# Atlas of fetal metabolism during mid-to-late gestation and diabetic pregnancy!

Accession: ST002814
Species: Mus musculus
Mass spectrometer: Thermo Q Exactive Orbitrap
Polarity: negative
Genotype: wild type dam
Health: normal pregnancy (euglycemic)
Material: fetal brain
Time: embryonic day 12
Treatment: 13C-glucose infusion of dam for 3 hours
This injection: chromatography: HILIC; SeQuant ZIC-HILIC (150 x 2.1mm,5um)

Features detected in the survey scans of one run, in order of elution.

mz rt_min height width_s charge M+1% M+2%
166.0416 3.96 1.9e4 38 - - -
341.9875 3.96 1.6e4 32 - - -
124.0054 3.96 1.4e4 28 - - -
338.0348 4.01 9.8e4 29 - - -
147.0432 4.01 8.6e4 25 - - -
350.1071 4.01 6.8e4 42 - - -
410.0849 4.01 5.8e4 19 - - -
164.0467 4.01 5.6e4 25 - - -
204.0621 4.01 4.6e4 19 - - -
276.9299 4.01 4.5e4 95 - - -
351.1305 4.01 3.7e4 22 - - -
166.0450 4.01 3.1e4 60 - - -
164.1247 4.01 2.8e4 19 - - -
411.0872 4.01 2.7e4 35 - - -
327.0217 4.01 2.7e4 13 - - -
258.0775 4.01 2.3e4 19 - - -
211.0069 4.01 2.0e4 29 - - -
179.0098 4.01 2.0e4 32 - - -
89.0106 4.07 2.2e5 16 - - -
90.0284 4.07 1.3e5 29 - - -
188.0501 4.07 1.3e5 29 - - -
224.0207 4.07 1.2e5 16 - - -
221.0105 4.07 1.2e5 13 - - -
182.9870 4.07 9.1e4 35 - - -
270.9739 4.07 8.7e4 29 - - -
115.0187 4.07 6.2e4 25 - - -
296.0981 4.07 5.7e4 42 - - -
93.0369 4.07 4.7e4 29 - - -
201.0558 4.07 4.7e4 22 - - -
222.0139 4.07 4.5e4 19 - - -
273.9839 4.07 4.4e4 29 - - -
106.9418 4.07 3.8e4 38 - - -
253.0847 4.07 3.7e4 260 - - -
90.0298 4.07 3.6e4 26 - - -
227.0305 4.07 3.1e4 29 - - -
223.0173 4.07 3.0e4 26 - - -
234.0966 4.07 2.9e4 35 - - -
96.9829 4.07 2.5e4 222 - - -
163.0382 4.07 2.1e4 32 - - -
198.1117 4.07 2.0e4 29 - - -
316.1188 4.07 2.0e4 22 - - -
216.1224 4.07 1.7e4 44 - - -
192.0637 4.12 1.2e5 22 - - -
92.0450 4.12 9.9e4 22 - - -
91.0061 4.12 8.7e4 25 - - -
408.1386 4.12 4.4e4 19 - - -
164.0916 4.12 4.2e4 28 - - -
148.0596 4.12 3.8e4 35 - - -
328.0433 4.12 3.0e4 35 - - -
166.9555 4.12 2.8e4 114 - - -
246.9599 4.12 2.1e4 276 - - -
248.0523 4.12 2.0e4 28 - - -
269.9774 4.12 2.0e4 19 - - -
193.1062 4.12 1.9e4 187 - - -
421.1658 4.12 1.9e4 101 - - -
269.1016 4.12 1.6e4 67 - - -
470.0063 4.12 1.3e4 41 - - -
90.0170 4.17 2.2e5 22 - - -
90.0356 4.17 2.0e5 22 - - -
217.0336 4.17 1.1e5 32 1 22 29
92.0368 4.17 1.1e5 29 - - -
291.9944 4.17 8.9e4 32 - - -
223.0376 4.17 7.5e4 29 - - -
233.0821 4.17 7.2e4 26 - - -
122.9656 4.17 6.5e4 124 - - -
287.9881 4.17 4.5e4 32 - - -
236.0922 4.17 4.0e4 22 - - -
162.0212 4.17 3.6e4 35 - - -
133.0295 4.17 3.4e4 29 - - -
359.1226 4.17 2.8e4 41 - - -
118.0288 4.17 2.7e4 29 - - -
330.1286 4.17 2.6e4 29 - - -
166.0307 4.17 2.5e4 67 - - -
366.9612 4.17 2.1e4 22 - - -
404.1281 4.17 1.9e4 16 - - -
232.9229 4.17 1.8e4 70 - - -
334.0248 4.17 1.8e4 32 - - -
288.0562 4.17 1.8e4 32 - - -
103.0269 4.17 1.7e4 41 - - -
261.1479 4.17 1.6e4 89 - - -
245.0762 4.22 2.2e5 29 - - -
360.0693 4.22 1.8e5 35 1 22 11
288.9842 4.22 1.6e5 32 1 17 14
239.0383 4.22 8.1e4 22 - - -
92.0390 4.22 8.0e4 22 - - -
243.0606 4.22 5.5e4 35 - - -
258.9194 4.22 5.4e4 92 - - -
188.9375 4.22 4.1e4 45 - - -
172.0597 4.22 3.3e4 45 - - -
164.0334 4.22 2.7e4 51 - - -
290.9982 4.22 2.6e4 19 - - -
361.1483 4.22 2.5e4 80 - - -
114.9562 4.22 2.4e4 137 - - -
355.0957 4.22 2.3e4 105 - - -
173.9557 4.22 2.0e4 48 - - -
94.9909 4.22 1.9e4 32 - - -
232.0857 4.22 1.8e4 16 - - -
172.9560 4.28 2.2e5 29 - - -
250.0351 4.28 1.2e5 124 - - -
182.9708 4.28 7.9e4 212 - - -
184.9661 4.28 5.7e4 105 - - -
145.0123 4.28 4.1e4 29 - - -
238.0419 4.28 2.4e4 13 - - -
78.9937 4.28 2.1e4 23 - - -
181.0157 4.33 6.0e4 16 - - -
149.0539 4.33 5.8e4 32 - - -
166.0599 4.33 5.1e4 32 - - -
174.0389 4.33 4.7e4 25 - - -
154.9454 4.33 3.9e4 45 - - -
343.0611 4.33 3.5e4 35 - - -
184.9885 4.33 3.0e4 38 - - -
94.0483 4.33 2.6e4 23 - - -
159.0280 4.33 2.4e4 64 - - -
243.0856 4.33 2.0e4 124 - - -
177.0387 4.33 1.8e4 60 - - -
298.0219 4.39 1.8e5 19 - - -
237.0899 4.39 1.2e5 38 - - -
135.0295 4.39 9.7e4 26 - - -
396.0691 4.39 6.0e4 13 - - -
166.0595 4.39 5.9e4 38 - - -
152.0207 4.39 4.9e4 16 - - -
122.0705 4.39 4.6e4 26 - - -
325.9654 4.39 3.7e4 16 - - -
174.0753 4.39 3.6e4 35 - - -
229.0916 4.39 3.4e4 25 - - -
304.0507 4.39 3.2e4 13 - - -
184.9337 4.39 3.0e4 76 - - -
110.0341 4.39 2.4e4 61 - - -
235.0377 4.39 2.2e4 13 - - -
229.1064 4.39 2.0e4 64 - - -
245.1013 4.39 1.4e4 39 - - -
207.0756 4.44 2.3e5 26 1 12 -
161.0436 4.44 1.2e5 42 - - -
226.0816 4.44 1.1e5 32 1 20 -
182.9363 4.44 1.0e5 58 - - -
89.0347 4.44 9.3e4 16 - - -
130.0998 4.44 4.9e4 16 - - -
130.0900 4.44 4.9e4 26 - - -
130.0800 4.44 4.8e4 13 - - -
301.9985 4.44 4.1e4 13 - - -
144.0435 4.44 3.7e4 13 - - -
197.0203 4.44 3.3e4 32 - - -
142.9942 4.44 3.2e4 51 - - -
166.0285 4.44 3.0e4 67 - - -
173.9823 4.44 2.8e4 26 - - -
324.1641 4.44 2.8e4 13 - - -
184.0708 4.44 2.5e4 26 - - -
185.0436 4.44 1.9e4 67 - - -
386.1795 4.44 1.6e4 13 - - -
155.0695 4.44 1.6e4 35 - - -
306.0560 4.49 1.3e5 16 - - -
270.1002 4.49 1.2e5 26 1 18 -
218.0845 4.49 9.7e4 29 - - -
308.0715 4.49 8.5e4 23 - - -
201.1114 4.49 5.5e4 45 - - -
131.0435 4.49 5.3e4 35 - - -
196.0710 4.49 3.9e4 32 - - -
182.9733 4.49 3.0e4 172 - - -
131.0825 4.49 2.5e4 29 - - -
160.9475 4.49 2.1e4 184 - - -
322.1121 4.49 2.1e4 23 - - -
150.0154 4.49 1.8e4 23 - - -
166.0642 4.49 1.7e4 137 - - -
256.0575 4.49 1.6e4 26 - - -
248.0556 4.49 1.6e4 19 - - -
256.0922 4.49 1.5e4 44 - - -
231.0969 4.49 1.3e4 19 - - -
220.0912 4.54 1.6e5 29 1 17 14
176.0546 4.54 1.0e5 32 1 19 -
235.9518 4.54 9.5e4 19 - - -
130.1017 4.54 7.9e4 26 - - -
280.0769 4.54 7.2e4 16 - - -
300.1182 4.54 5.1e4 16 - - -
272.1068 4.54 4.0e4 29 - - -
136.0055 4.54 3.5e4 32 - - -
283.0868 4.54 2.6e4 13 - - -
256.0657 4.54 2.2e4 16 - - -
132.0468 4.54 2.2e4 39 - - -
469.2282 4.54 2.1e4 13 - - -
551.2034 4.54 1.9e4 13 - - -
77.0128 4.54 1.8e4 99 - - -
128.0491 4.54 1.7e4 29 - - -
236.1720 4.54 1.3e4 16 - - -
281.0972 4.60 1.3e5 19 - - -
273.0747 4.60 8.5e4 19 - - -
219.0879 4.60 8.1e4 29 - - -
236.0031 4.60 8.0e4 38 - - -
348.0889 4.60 7.8e4 39 1 26 -
220.1173 4.60 5.2e4 35 - - -
444.1958 4.60 4.2e4 29 - - -
130.0805 4.60 4.1e4 23 - - -
130.0906 4.60 4.1e4 29 - - -
213.0110 4.60 3.3e4 16 - - -
101.9790 4.60 2.6e4 16 - - -
123.9868 4.60 2.6e4 20 - - -
467.2213 4.60 2.5e4 19 - - -
222.1238 4.60 2.1e4 26 - - -
266.1140 4.65 1.1e5 35 - - -
160.1234 4.65 1.1e5 32 - - -
144.9735 4.65 8.6e4 57 - - -
